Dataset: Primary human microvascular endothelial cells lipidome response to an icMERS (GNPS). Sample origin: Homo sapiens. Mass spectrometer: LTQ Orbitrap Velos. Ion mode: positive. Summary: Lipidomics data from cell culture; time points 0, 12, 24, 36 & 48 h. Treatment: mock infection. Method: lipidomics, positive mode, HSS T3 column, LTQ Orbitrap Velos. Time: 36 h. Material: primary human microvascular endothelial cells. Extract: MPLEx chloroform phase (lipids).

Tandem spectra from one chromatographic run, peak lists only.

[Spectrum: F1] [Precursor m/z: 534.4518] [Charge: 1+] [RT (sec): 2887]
111.0667[32]
227.1427[65]
293.2407[38]
294.2486[60]
309.2668[45]
346.3433[33]
347.3040[105]
348.2386[91]
422.2665[32]
423.1405[43]
471.3152[30]
474.4895[35]
476.5570[40]
478.5049[62]
479.3470[422]
492.5011[33]
498.5907[106]
506.3700[34]
516.4694[999]
517.4293[264]
525.7504[67]
END

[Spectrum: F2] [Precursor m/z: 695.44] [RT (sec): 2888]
125.0001[44]
184.0736[999]
185.0773[325]
186.0780[264]
221.1537[44]
307.1086[51]
363.1722[162]
403.2039[58]
419.2336[52]
439.2011[43]
453.1866[43]
459.2654[60]
471.1931[150]
479.2343[77]
480.2424[80]
527.2562[487]
535.2978[129]
536.3051[58]
583.3197[316]
591.3604[111]
639.3810[127]
647.4236[85]
END

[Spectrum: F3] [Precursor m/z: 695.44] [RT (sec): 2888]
184.0472[42]
565.4230[43]
583.3865[154]
621.4210[70]
639.4413[836]
647.5081[999]
677.5232[85]
END

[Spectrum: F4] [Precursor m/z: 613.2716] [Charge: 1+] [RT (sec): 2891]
239.2084[421]
339.9908[209]
594.9268[40]
596.1987[999]
END

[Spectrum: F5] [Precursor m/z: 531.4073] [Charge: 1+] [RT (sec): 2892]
111.1221[77]
167.2007[34]
185.2027[40]
273.2022[427]
291.2286[289]
345.2810[999]
475.3916[39]
513.4371[519]
END

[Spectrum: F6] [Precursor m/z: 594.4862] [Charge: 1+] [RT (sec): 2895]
104.1070[999]
125.0000[54]
184.0737[271]
594.4865[407]
END

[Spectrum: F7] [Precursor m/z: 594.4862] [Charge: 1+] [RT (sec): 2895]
184.0193[121]
267.3100[55]
281.3212[71]
295.2081[94]
464.3412[40]
517.4516[115]
520.3478[52]
531.4662[32]
535.5500[100]
536.7218[81]
537.7023[151]
538.3607[464]
548.5471[64]
549.5410[335]
559.5956[121]
576.4007[605]
577.5868[999]
585.6216[229]
END

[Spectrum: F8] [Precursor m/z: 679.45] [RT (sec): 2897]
184.0737[127]
340.3576[304]
439.2033[81]
455.1975[33]
495.2664[222]
511.2613[711]
549.3145[45]
551.3298[137]
567.3243[999]
605.3759[56]
623.3870[516]
661.4391[50]
679.4509[81]
END

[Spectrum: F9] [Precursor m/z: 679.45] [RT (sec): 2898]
340.3929[111]
567.3331[196]
607.4167[47]
623.3887[999]
624.1102[32]
END

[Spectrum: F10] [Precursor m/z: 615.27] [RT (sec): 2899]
239.2220[302]
240.2145[100]
340.0264[69]
341.0382[62]
342.0689[178]
596.5437[66]
597.5762[448]
598.2828[999]
END

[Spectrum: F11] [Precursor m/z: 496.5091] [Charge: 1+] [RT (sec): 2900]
440.0869[135]
478.4630[223]
479.4570[999]
END

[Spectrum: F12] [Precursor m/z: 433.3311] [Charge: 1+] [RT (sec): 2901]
99.0884[215]
109.1389[37]
123.1474[56]
127.1179[782]
141.1236[833]
149.0146[323]
167.1671[60]
191.1950[38]
193.1505[40]
275.0926[962]
289.1176[999]
293.1412[360]
307.1634[329]
321.1524[40]
349.3771[40]
373.4536[38]
375.4302[70]
377.2192[119]
397.4850[37]
414.4152[40]
415.4046[678]
416.4112[62]
END

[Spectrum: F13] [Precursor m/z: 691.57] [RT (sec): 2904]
184.0736[999]
185.0773[265]
186.0779[120]
END

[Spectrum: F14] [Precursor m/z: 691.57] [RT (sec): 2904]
184.0673[999]
185.0533[312]
186.0604[146]
673.6358[195]
END

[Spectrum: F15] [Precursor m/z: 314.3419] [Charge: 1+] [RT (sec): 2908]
283.2601[111]
296.3607[999]
297.3065[136]
END

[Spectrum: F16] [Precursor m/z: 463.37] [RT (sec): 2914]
85.1089[125]
86.1004[82]
99.1035[178]
100.1146[99]
123.1246[111]
141.1523[219]
155.1741[185]
156.1632[177]
157.1970[80]
289.1557[99]
290.1741[242]
291.2110[271]
303.1838[102]
304.1985[260]
305.2732[251]
308.2882[89]
309.1964[122]
322.2858[81]
323.1897[122]
407.4285[88]
445.4665[999]
446.3961[155]
END

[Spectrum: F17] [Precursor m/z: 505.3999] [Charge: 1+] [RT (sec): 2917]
195.0722[43]
279.2802[40]
361.3402[40]
373.2663[35]
379.3466[45]
389.3942[32]
431.5267[31]
445.4588[51]
447.4720[112]
448.3087[63]
449.2935[337]
469.5760[71]
487.4691[999]
488.4824[65]
497.0393[43]
END

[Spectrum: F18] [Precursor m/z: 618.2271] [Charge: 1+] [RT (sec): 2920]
307.3593[57]
309.2972[61]
321.3256[58]
335.2617[55]
341.3569[104]
376.0910[54]
503.5571[53]
506.4046[63]
520.6539[61]
557.6917[62]
558.4547[108]
559.6627[236]
560.6340[174]
561.4988[95]
562.4313[86]
571.7482[93]
581.7761[129]
582.6910[75]
599.5797[999]
600.6082[667]
601.5314[193]
609.7900[74]
END

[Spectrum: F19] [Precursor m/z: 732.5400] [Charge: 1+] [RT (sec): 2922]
184.0514[999]
185.0449[257]
186.0440[104]
END

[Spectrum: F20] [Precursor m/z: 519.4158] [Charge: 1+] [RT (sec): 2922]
123.1395[43]
151.1883[75]
238.2246[35]
377.3656[30]
461.5386[39]
463.4130[157]
475.7061[30]
477.3289[55]
483.5320[83]
501.5237[999]
502.4823[53]
END

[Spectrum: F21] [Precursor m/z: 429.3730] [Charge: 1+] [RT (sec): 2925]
149.1761[32]
163.1277[86]
165.1029[408]
173.1368[147]
177.1943[31]
191.1153[47]
201.1225[999]
202.2406[50]
203.1887[36]
205.2088[76]
219.1984[123]
233.2452[32]
317.2923[63]
341.0220[141]
359.1390[31]
373.2377[171]
374.3562[30]
401.4147[82]
411.4575[281]
412.4444[51]
END

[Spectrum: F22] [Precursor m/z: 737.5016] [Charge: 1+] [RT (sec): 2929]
171.1318[53]
184.0380[343]
227.2617[77]
255.2385[53]
281.2600[102]
309.3441[73]
311.3079[161]
482.3880[256]
483.4719[157]
551.6117[118]
552.5330[999]
595.8864[154]
596.5605[654]
625.6493[77]
639.5433[95]
661.5229[235]
678.6281[183]
679.4947[115]
681.1454[51]
718.8839[69]
719.6243[212]
720.6035[68]
END

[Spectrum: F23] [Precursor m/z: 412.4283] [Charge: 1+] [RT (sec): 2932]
300.3475[80]
301.2330[77]
338.3906[78]
342.3962[54]
351.4326[37]
352.4187[68]
394.4554[999]
395.4522[230]
END

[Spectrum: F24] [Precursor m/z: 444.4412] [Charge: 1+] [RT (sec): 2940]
97.0980[156]
109.1134[39]
113.1093[81]
115.0414[999]
123.1314[71]
129.1498[46]
133.0444[38]
134.9438[38]
139.1090[67]
151.1591[63]
163.1886[41]
169.1760[36]
191.2175[103]
192.2246[59]
193.1533[39]
244.1606[30]
384.4307[31]
388.3912[65]
409.2837[109]
426.3757[151]
427.3607[131]
429.0630[204]
END

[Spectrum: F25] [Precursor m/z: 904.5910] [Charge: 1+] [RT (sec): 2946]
184.1371[106]
227.2599[230]
283.3179[302]
284.2744[106]
371.1887[169]
397.3068[199]
427.3816[114]
537.0375[130]
565.4124[169]
569.3676[138]
627.6163[210]
644.6627[255]
719.6789[175]
803.5214[121]
817.2834[110]
844.9409[107]
846.7548[103]
866.4200[168]
869.7495[205]
870.7789[193]
886.7230[665]
887.7081[999]
END

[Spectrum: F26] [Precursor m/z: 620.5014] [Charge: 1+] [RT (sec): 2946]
104.1070[999]
125.0001[50]
184.0738[245]
620.5027[450]
END

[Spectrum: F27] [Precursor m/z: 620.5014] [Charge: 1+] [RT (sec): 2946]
184.1350[195]
308.2827[467]
313.3309[101]
336.3137[49]
419.4634[57]
451.3586[36]
543.6151[86]
559.5779[38]
560.6768[38]
561.6218[110]
562.6451[68]
563.5849[85]
564.5013[154]
565.3773[78]
573.8089[39]
574.6462[48]
575.6336[47]
584.7371[82]
585.5905[86]
601.6560[268]
602.6204[999]
603.5623[165]
END

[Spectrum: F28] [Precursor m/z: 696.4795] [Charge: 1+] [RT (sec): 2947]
184.0735[147]
221.1557[146]
309.2790[154]
363.1732[257]
364.1758[207]
419.2333[133]
420.2426[107]
471.1935[163]
472.1970[290]
480.2378[122]
511.2581[150]
527.2559[266]
528.2599[752]
535.2969[117]
536.3029[369]
567.3242[151]
583.3190[202]
584.3235[999]
592.3641[408]
623.3932[98]
640.3848[783]
648.4277[242]
END

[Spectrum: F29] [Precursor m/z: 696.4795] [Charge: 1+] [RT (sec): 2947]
584.3276[49]
633.4136[37]
639.6259[66]
640.4152[296]
648.4300[269]
679.4088[999]
END

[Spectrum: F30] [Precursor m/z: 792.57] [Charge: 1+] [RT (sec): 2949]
184.0686[113]
605.6166[135]
606.6813[183]
607.6448[999]
651.6161[52]
END

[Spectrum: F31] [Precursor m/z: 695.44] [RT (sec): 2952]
184.0737[340]
185.0775[106]
186.0781[77]
221.1539[135]
227.2006[39]
256.2360[41]
281.2490[40]
309.2798[53]
363.1726[274]
419.2346[201]
471.1945[99]
474.2875[38]
475.2988[53]
509.2463[88]
527.2567[494]
535.2975[157]
565.3078[41]
583.3193[939]
591.3611[227]
639.3817[999]
647.4230[202]
695.4448[357]
END

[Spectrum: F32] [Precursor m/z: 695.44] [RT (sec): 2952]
419.1869[53]
475.2767[48]
565.3632[33]
583.3150[151]
621.3916[57]
639.3936[999]
647.4476[803]
677.4426[79]
END

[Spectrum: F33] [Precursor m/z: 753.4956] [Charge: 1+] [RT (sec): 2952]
146.9820[231]
184.0736[999]
185.0771[90]
547.4712[33]
548.4766[62]
569.4567[98]
570.4570[129]
648.4331[34]
649.4286[182]
694.4586[35]
END

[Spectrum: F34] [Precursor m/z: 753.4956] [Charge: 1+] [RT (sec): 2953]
184.0292[331]
569.5227[192]
570.5361[190]
612.6653[47]
647.5847[36]
648.5372[40]
649.4968[129]
680.5781[69]
693.5372[999]
694.5363[831]
695.6779[51]
705.7117[45]
706.6282[100]
707.6213[327]
734.8068[45]
735.7119[107]
736.5585[33]
END

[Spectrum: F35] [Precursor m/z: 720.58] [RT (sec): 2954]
184.0749[999]
185.0395[156]
701.6606[31]
702.6441[130]
END

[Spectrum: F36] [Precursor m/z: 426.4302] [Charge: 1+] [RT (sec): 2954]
114.0916[78]
308.3317[59]
324.3635[56]
366.3735[122]
378.4099[99]
380.3876[43]
384.3850[89]
396.4204[999]
408.4202[162]
426.4318[351]
END

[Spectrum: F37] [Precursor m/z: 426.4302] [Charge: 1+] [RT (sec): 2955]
352.4358[34]
355.0788[37]
366.4185[322]
370.3947[73]
378.4376[43]
384.4016[55]
391.4250[120]
396.4273[501]
397.3777[34]
408.4647[487]
409.4158[999]
END

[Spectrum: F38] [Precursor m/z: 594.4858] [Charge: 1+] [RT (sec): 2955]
104.1070[999]
125.0000[37]
184.0737[205]
594.4867[655]
END

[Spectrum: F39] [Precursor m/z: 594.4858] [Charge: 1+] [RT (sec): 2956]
183.9811[242]
281.2245[75]
295.1985[69]
339.9994[63]
449.1673[45]
452.5059[59]
482.2883[57]
517.2963[217]
531.5484[93]
534.5245[76]
535.4998[188]
536.6255[113]
538.5681[78]
541.6281[57]
548.5418[65]
549.6082[413]
558.5236[110]
559.6030[234]
575.5993[105]
576.5511[999]
577.5257[758]
585.6935[186]
END

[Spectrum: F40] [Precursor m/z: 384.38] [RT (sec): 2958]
123.1120[39]
156.2055[35]
163.1530[38]
212.2632[302]
216.1988[39]
240.2101[104]
248.2451[72]
254.2289[160]
282.3191[97]
296.3078[133]
300.3472[55]
309.3691[45]
310.3332[147]
314.3745[86]
327.3877[88]
328.2014[549]
354.3964[999]
356.3986[146]
366.3970[982]
367.3822[110]
END

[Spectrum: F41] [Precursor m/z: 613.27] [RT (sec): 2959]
165.1680[37]
183.1249[39]
239.2223[419]
269.2560[53]
283.3165[32]
327.2885[324]
340.0074[228]
356.2471[32]
442.4453[31]
452.4962[82]
453.3909[48]
482.5440[120]
483.4721[58]
487.5093[47]
539.3843[35]
555.5579[30]
556.5335[60]
557.4411[155]
577.6601[46]
594.5751[699]
595.5991[628]
596.2748[999]
END

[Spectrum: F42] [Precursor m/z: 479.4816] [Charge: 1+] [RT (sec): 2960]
109.0992[438]
111.0827[357]
123.0809[453]
125.1033[390]
137.0883[341]
151.1306[720]
153.1554[154]
165.1158[329]
179.1820[243]
191.2176[185]
193.1638[553]
207.1991[128]
233.2117[114]
275.3046[121]
319.3739[99]
417.4874[97]
423.2365[566]
435.4419[176]
443.4483[461]
460.4052[140]
461.4638[999]
462.4591[99]
END

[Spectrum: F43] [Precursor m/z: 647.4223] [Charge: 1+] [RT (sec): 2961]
423.2051[49]
479.2737[192]
535.3528[275]
536.3290[43]
591.4346[999]
629.6100[61]
END

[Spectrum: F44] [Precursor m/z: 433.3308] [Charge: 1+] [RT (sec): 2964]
85.0842[510]
99.1380[211]
121.1154[68]
123.0881[71]
127.1142[636]
141.1042[792]
149.0236[560]
151.1744[57]
163.1079[53]
275.0751[999]
289.0840[952]
293.1670[328]
307.1716[351]
321.2138[89]
343.1049[60]
345.1174[217]
363.2404[65]
375.4316[78]
377.2436[138]
414.4204[65]
415.4289[666]
416.2857[96]
END

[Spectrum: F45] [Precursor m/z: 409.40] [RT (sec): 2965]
111.0970[54]
123.0767[76]
125.1651[46]
151.1413[37]
191.2004[37]
227.2382[56]
233.1670[32]
241.2634[45]
255.3113[70]
269.2596[66]
283.2473[86]
297.2892[90]
311.3515[83]
321.3935[38]
337.2506[34]
339.3052[71]
353.1854[76]
362.3459[41]
367.3021[117]
373.3648[167]
391.3694[999]
392.2899[128]
END

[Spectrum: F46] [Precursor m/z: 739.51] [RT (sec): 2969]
135.1169[34]
155.0107[260]
184.0736[999]
185.0771[102]
195.0417[33]
211.0370[142]
247.2443[35]
265.2519[81]
303.2679[32]
311.2584[34]
312.2636[52]
401.2452[81]
598.4929[245]
648.4272[101]
END

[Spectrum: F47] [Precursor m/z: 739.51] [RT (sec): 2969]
184.0534[53]
365.4458[45]
598.4879[255]
603.5125[30]
648.4574[39]
680.4725[31]
721.6934[117]
722.3604[999]
END

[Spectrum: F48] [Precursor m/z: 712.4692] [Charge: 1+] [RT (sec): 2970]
95.0854[44]
109.1014[31]
184.0736[999]
199.1333[136]
215.1283[35]
227.1646[61]
269.2469[48]
285.2428[147]
309.2785[82]
527.2573[96]
571.4727[191]
583.3193[131]
639.3815[86]
END

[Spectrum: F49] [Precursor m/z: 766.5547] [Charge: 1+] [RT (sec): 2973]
184.1059[99]
264.2473[32]
267.1143[38]
375.2247[102]
392.3372[47]
413.3799[32]
474.3301[60]
498.2804[38]
543.3815[34]
579.5916[88]
580.6303[68]
581.6114[299]
625.5500[999]
647.2838[69]
668.6318[68]
679.4244[652]
680.4737[33]
707.5142[52]
708.6561[56]
720.6802[39]
748.5693[253]
749.5472[425]
END

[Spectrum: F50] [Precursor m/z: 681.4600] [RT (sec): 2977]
568.3635[48]
569.3307[112]
607.4139[75]
609.4050[68]
624.3947[193]
625.3933[859]
663.4452[999]
END

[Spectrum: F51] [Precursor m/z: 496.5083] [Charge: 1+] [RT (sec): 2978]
436.4702[59]
439.2838[76]
440.2330[594]
441.0760[100]
461.3882[33]
478.4797[560]
479.3927[999]
END

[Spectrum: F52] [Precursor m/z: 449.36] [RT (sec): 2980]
85.0975[192]
109.1413[60]
141.1361[438]
142.1686[338]
149.0858[69]
150.0085[48]
151.1260[74]
207.2531[44]
289.2431[189]
290.2102[398]
291.1937[483]
307.2372[48]
308.2175[158]
309.2341[181]
373.3830[43]
389.3642[44]
391.4145[220]
403.4768[43]
407.4982[52]
413.4493[116]
431.4490[999]
433.0794[582]
END

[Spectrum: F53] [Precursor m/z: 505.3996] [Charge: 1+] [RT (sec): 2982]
123.1491[40]
137.1689[40]
151.0739[65]
153.1488[35]
193.2319[55]
277.2339[43]
349.3643[57]
392.9283[36]
403.4879[37]
429.4215[35]
435.5336[48]
445.4244[77]
447.4609[91]
449.4156[60]
459.4271[128]
469.4242[123]
487.4112[999]
488.5411[54]
497.1624[77]
END

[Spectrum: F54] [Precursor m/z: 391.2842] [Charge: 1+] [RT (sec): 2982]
113.1044[273]
149.0056[999]
167.0422[237]
261.1075[138]
279.1568[905]
373.4054[221]
END

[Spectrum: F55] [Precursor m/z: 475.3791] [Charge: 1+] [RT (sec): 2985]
85.1071[187]
99.1122[272]
141.1808[270]
149.0141[128]
155.1022[236]
167.0834[92]
169.1432[118]
289.2335[191]
303.2166[205]
307.1665[461]
317.1263[143]
321.2574[310]
335.2193[306]
349.2993[68]
363.2220[113]
377.4197[49]
391.4268[51]
405.3831[62]
417.4462[112]
419.2702[999]
456.7063[46]
457.4595[490]
END

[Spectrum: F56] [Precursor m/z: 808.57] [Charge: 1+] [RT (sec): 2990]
184.0462[999]
185.0525[180]
186.0654[38]
537.3772[60]
621.4935[85]
634.5831[31]
648.6679[33]
649.5609[124]
650.4859[115]
666.5828[56]
678.5579[84]
694.5712[40]
762.6494[47]
END

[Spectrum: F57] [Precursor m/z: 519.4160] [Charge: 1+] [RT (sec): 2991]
151.1487[77]
191.2466[35]
193.2405[32]
393.4096[38]
407.4514[34]
432.4896[36]
435.4466[32]
461.3414[82]
463.4683[210]
473.5204[49]
483.5347[91]
500.9018[56]
501.5192[999]
502.4805[72]
END

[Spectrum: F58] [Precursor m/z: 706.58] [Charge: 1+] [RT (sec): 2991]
125.0000[31]
184.0736[999]
185.0772[226]
186.0779[190]
END

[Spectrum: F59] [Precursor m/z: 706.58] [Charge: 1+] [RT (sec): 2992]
184.0597[999]
185.0526[237]
186.0647[167]
687.6578[62]
688.6666[98]
END

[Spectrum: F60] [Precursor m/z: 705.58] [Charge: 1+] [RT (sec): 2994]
125.0000[31]
184.0736[999]
185.0772[245]
186.0779[103]
END

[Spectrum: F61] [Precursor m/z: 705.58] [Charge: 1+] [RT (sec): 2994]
184.0645[999]
185.0522[278]
186.0690[104]
686.6746[43]
687.6780[132]
END

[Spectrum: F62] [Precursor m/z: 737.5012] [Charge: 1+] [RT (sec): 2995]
184.0266[482]
185.1180[87]
307.1854[39]
340.3201[50]
424.2810[34]
483.4872[46]
551.6030[99]
552.5457[999]
596.5025[56]
625.4205[58]
661.4686[94]
677.6577[56]
678.8465[335]
679.5016[665]
681.5775[68]
709.6469[34]
718.4985[48]
719.5629[122]
720.4980[91]
END

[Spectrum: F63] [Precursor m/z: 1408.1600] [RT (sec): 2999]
686.6227[34]
703.6287[780]
704.5823[999]
705.5616[270]
717.5918[38]
718.6105[43]
886.0649[43]
886.7201[423]
887.6605[714]
888.6324[255]
END
